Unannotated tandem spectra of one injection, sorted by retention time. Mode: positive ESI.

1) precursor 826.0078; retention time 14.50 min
Ion m/z & Int. % \\
183.138 & 36 \\
223.168 & 30 \\
230.094 & 8 \\
267.231 & 8 \\
304.299 & 37 \\
404.236 & 7 \\
806.000 & 47 \\
806.499 & 21 \\
807.007 & 100 \\
807.514 & 41 \\

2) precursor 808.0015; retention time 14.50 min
Ion m/z & Int. % \\
123.080 & 18 \\
128.885 & 14 \\
152.908 & 16 \\
155.106 & 26 \\
183.137 & 100 \\
223.169 & 98 \\
230.095 & 32 \\
263.201 & 23 \\
267.233 & 24 \\
304.299 & 36 \\

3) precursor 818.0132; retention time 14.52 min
Ion m/z & Int. % \\
123.080 & 26 \\
147.117 & 13 \\
149.132 & 11 \\
155.106 & 24 \\
165.127 & 12 \\
183.137 & 100 \\
223.169 & 96 \\
224.172 & 25 \\
263.200 & 40 \\
267.231 & 13 \\

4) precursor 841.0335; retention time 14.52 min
Ion m/z & Int. % \\
123.080 & 23 \\
155.106 & 18 \\
183.138 & 68 \\
223.169 & 100 \\
263.199 & 33 \\
267.231 & 17 \\
452.257 & 20 \\
640.363 & 30 \\
641.361 & 17 \\
692.429 & 17 \\

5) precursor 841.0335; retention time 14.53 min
Ion m/z & Int. % \\
183.138 & 71 \\
223.168 & 100 \\
224.172 & 15 \\
263.199 & 37 \\
267.231 & 20 \\
452.256 & 18 \\
459.777 & 16 \\
596.332 & 15 \\
640.361 & 40 \\
692.428 & 15 \\

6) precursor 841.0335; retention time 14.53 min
Ion m/z & Int. % \\
123.080 & 19 \\
147.116 & 16 \\
155.106 & 19 \\
183.138 & 76 \\
223.169 & 100 \\
263.200 & 37 \\
267.231 & 18 \\
640.361 & 36 \\
641.363 & 19 \\
692.426 & 20 \\

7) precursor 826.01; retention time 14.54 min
Ion m/z & Int. % \\
183.137 & 74 \\
223.168 & 100 \\
263.200 & 40 \\
267.231 & 12 \\
409.161 & 23 \\
441.368 & 22 \\
638.312 & 25 \\
804.993 & 24 \\
805.492 & 30 \\
805.997 & 30 \\

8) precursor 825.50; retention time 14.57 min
Ion m/z & Int. % \\
123.080 & 22 \\
183.138 & 80 \\
191.142 & 14 \\
223.168 & 100 \\
263.199 & 20 \\
267.231 & 17 \\
409.159 & 33 \\
436.754 & 20 \\
441.369 & 46 \\
804.986 & 15 \\

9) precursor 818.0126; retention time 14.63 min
Ion m/z & Int. % \\
123.080 & 37 \\
183.138 & 100 \\
223.169 & 88 \\
263.199 & 50 \\
267.231 & 45 \\
794.001 & 61 \\
794.508 & 85 \\
795.005 & 57 \\
815.995 & 37 \\
816.497 & 67 \\

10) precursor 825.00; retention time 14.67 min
Ion m/z & Int. % \\
155.106 & 19 \\
183.138 & 91 \\
223.169 & 95 \\
224.172 & 19 \\
263.200 & 35 \\
267.231 & 25 \\
450.204 & 21 \\
594.320 & 34 \\
638.313 & 26 \\
804.992 & 100 \\

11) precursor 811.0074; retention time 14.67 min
Ion m/z & Int. % \\
123.080 & 11 \\
147.117 & 12 \\
183.137 & 82 \\
223.169 & 100 \\
224.172 & 11 \\
263.200 & 33 \\
267.231 & 42 \\
560.278 & 11 \\
594.318 & 27 \\
638.308 & 14 \\

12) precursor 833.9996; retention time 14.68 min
Ion m/z & Int. % \\
183.138 & 52 \\
223.170 & 49 \\
230.095 & 74 \\
263.199 & 25 \\
267.230 & 35 \\
812.993 & 100 \\
813.492 & 86 \\
813.995 & 93 \\
814.497 & 68 \\
815.010 & 64 \\

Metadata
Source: Theonella swinhoei
MS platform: Q Exactive
Preparation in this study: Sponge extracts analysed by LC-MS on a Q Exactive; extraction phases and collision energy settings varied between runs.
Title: Theonella swinhoei (white chemotype)
